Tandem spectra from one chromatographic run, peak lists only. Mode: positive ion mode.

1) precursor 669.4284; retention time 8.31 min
81.030 (93), 87.044 (243), 175.137 (73), 200.127 (70), 325.198 (70), 365.136 (137), 666.952 (310), 667.456 (247), 667.526 (110), 669.427 (999)

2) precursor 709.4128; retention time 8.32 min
117.089 (30), 137.104 (28), 175.132 (32), 337.106 (49), 365.136 (95), 651.336 (35), 653.350 (52), 654.359 (28), 707.397 (367), 709.414 (999)

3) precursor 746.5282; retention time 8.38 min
81.031 (265), 101.096 (294), 117.090 (999), 175.133 (625), 186.123 (742), 215.144 (572), 233.174 (421), 244.165 (557), 273.186 (350), 744.840 (251)

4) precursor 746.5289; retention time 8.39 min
99.079 (363), 117.090 (999), 175.134 (674), 186.125 (622), 215.144 (421), 233.174 (364), 244.164 (454), 389.251 (267), 563.376 (306), 621.413 (267)

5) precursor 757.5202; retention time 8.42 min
117.092 (51), 175.133 (28), 244.164 (33), 273.184 (41), 302.207 (33), 679.461 (31), 754.523 (30), 755.044 (164), 755.546 (150), 757.519 (999)

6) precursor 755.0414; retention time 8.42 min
117.091 (409), 175.132 (384), 215.144 (224), 233.181 (291), 273.186 (240), 389.247 (310), 447.291 (269), 737.499 (280), 746.530 (260), 755.045 (999)

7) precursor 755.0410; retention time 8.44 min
99.081 (298), 117.091 (472), 175.132 (307), 273.187 (272), 447.297 (306), 505.336 (303), 563.378 (272), 621.415 (252), 679.457 (260), 755.049 (999)

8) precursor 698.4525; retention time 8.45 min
87.045 (242), 101.095 (37), 200.123 (51), 229.154 (44), 258.159 (48), 374.248 (42), 695.535 (37), 695.978 (310), 696.471 (228), 698.454 (999)

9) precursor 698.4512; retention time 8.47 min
87.044 (219), 200.124 (101), 203.125 (41), 233.172 (57), 695.164 (35), 695.540 (48), 695.974 (290), 696.476 (266), 696.868 (35), 698.453 (999)

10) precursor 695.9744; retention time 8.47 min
87.044 (852), 117.094 (118), 200.122 (187), 229.146 (154), 417.382 (105), 621.424 (109), 692.502 (187), 693.461 (294), 693.509 (328), 695.977 (999)

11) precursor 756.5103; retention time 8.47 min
115.076 (103), 117.090 (148), 175.129 (97), 331.232 (118), 389.256 (90), 505.331 (122), 621.417 (154), 754.029 (153), 754.542 (126), 756.514 (999)

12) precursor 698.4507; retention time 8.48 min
87.044 (350), 145.083 (78), 200.123 (132), 229.143 (66), 258.166 (57), 384.323 (63), 675.450 (135), 695.974 (284), 696.481 (270), 698.453 (999)

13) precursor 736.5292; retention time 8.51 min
87.042 (99), 99.079 (97), 117.091 (182), 175.130 (106), 233.173 (107), 282.281 (109), 554.512 (184), 572.526 (461), 573.528 (115), 736.534 (999)

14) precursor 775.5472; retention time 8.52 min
117.091 (894), 175.131 (785), 215.146 (651), 233.177 (335), 244.168 (601), 273.186 (526), 337.106 (595), 713.584 (470), 772.616 (999), 773.590 (536)

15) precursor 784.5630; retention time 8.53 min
117.091 (386), 175.132 (488), 243.208 (262), 260.240 (358), 588.542 (413), 589.549 (274), 750.594 (364), 780.460 (290), 781.569 (501), 784.567 (999)

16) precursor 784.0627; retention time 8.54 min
117.089 (290), 175.133 (454), 244.171 (220), 260.235 (352), 447.296 (206), 588.540 (212), 750.589 (269), 780.457 (331), 781.583 (383), 784.065 (999)

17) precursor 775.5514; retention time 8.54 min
117.090 (999), 175.134 (469), 184.071 (263), 186.125 (196), 215.145 (450), 233.174 (268), 244.165 (380), 302.203 (296), 621.410 (240), 772.613 (203)

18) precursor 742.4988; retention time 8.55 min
99.081 (197), 115.075 (171), 175.132 (198), 719.500 (150), 737.506 (145), 739.511 (198), 739.552 (231), 740.009 (206), 740.531 (253), 742.496 (999)

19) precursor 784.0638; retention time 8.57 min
117.091 (353), 175.133 (249), 447.297 (200), 505.335 (166), 563.377 (178), 775.549 (132), 776.048 (154), 780.461 (148), 781.592 (156), 784.064 (999)

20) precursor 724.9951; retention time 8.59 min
87.043 (677), 99.080 (191), 115.078 (197), 117.091 (690), 157.121 (139), 175.135 (380), 233.174 (217), 722.521 (263), 723.025 (199), 724.995 (999)

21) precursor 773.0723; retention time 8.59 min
99.080 (398), 117.091 (999), 175.133 (516), 186.124 (474), 215.145 (627), 244.167 (506), 273.182 (468), 302.208 (397), 389.252 (418), 447.293 (432)

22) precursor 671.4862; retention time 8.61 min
97.100 (87), 99.080 (161), 133.099 (119), 201.162 (77), 281.245 (124), 357.282 (432), 668.603 (87), 669.433 (217), 669.929 (235), 671.487 (999)

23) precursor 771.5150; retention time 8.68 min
87.045 (142), 115.077 (103), 117.088 (168), 175.134 (159), 215.143 (134), 447.291 (101), 737.505 (113), 769.045 (174), 769.546 (221), 771.517 (999)

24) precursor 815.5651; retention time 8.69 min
117.091 (89), 175.134 (44), 186.125 (62), 215.146 (34), 233.174 (41), 302.206 (38), 737.495 (45), 813.088 (206), 813.586 (220), 815.564 (999)

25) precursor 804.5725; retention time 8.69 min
81.031 (192), 117.090 (999), 175.132 (511), 186.125 (172), 215.148 (462), 233.171 (414), 244.164 (206), 291.215 (264), 331.234 (260), 621.422 (172)

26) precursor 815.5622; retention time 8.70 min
117.091 (85), 175.132 (56), 215.145 (34), 273.187 (46), 302.211 (26), 337.107 (27), 804.589 (28), 813.086 (161), 813.585 (242), 815.564 (999)

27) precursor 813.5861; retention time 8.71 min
117.090 (644), 175.133 (344), 233.175 (386), 337.107 (460), 389.255 (260), 563.372 (256), 679.463 (307), 809.465 (320), 810.542 (296), 813.593 (999)

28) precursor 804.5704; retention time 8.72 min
117.090 (999), 175.130 (614), 186.127 (448), 215.147 (429), 233.177 (412), 244.167 (479), 291.215 (371), 355.026 (666), 447.298 (401), 505.337 (348)

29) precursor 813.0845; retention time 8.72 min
117.091 (298), 175.134 (117), 215.144 (113), 244.165 (125), 505.336 (296), 563.375 (171), 621.427 (105), 679.453 (129), 795.532 (141), 813.087 (999)

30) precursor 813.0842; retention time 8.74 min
117.090 (380), 175.134 (141), 389.259 (145), 447.292 (170), 505.336 (147), 563.371 (135), 621.418 (159), 679.462 (135), 811.112 (130), 813.088 (999)

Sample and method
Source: Homo sapiens
Mass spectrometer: maXis
Material: feces
Title: Danone fermentation study
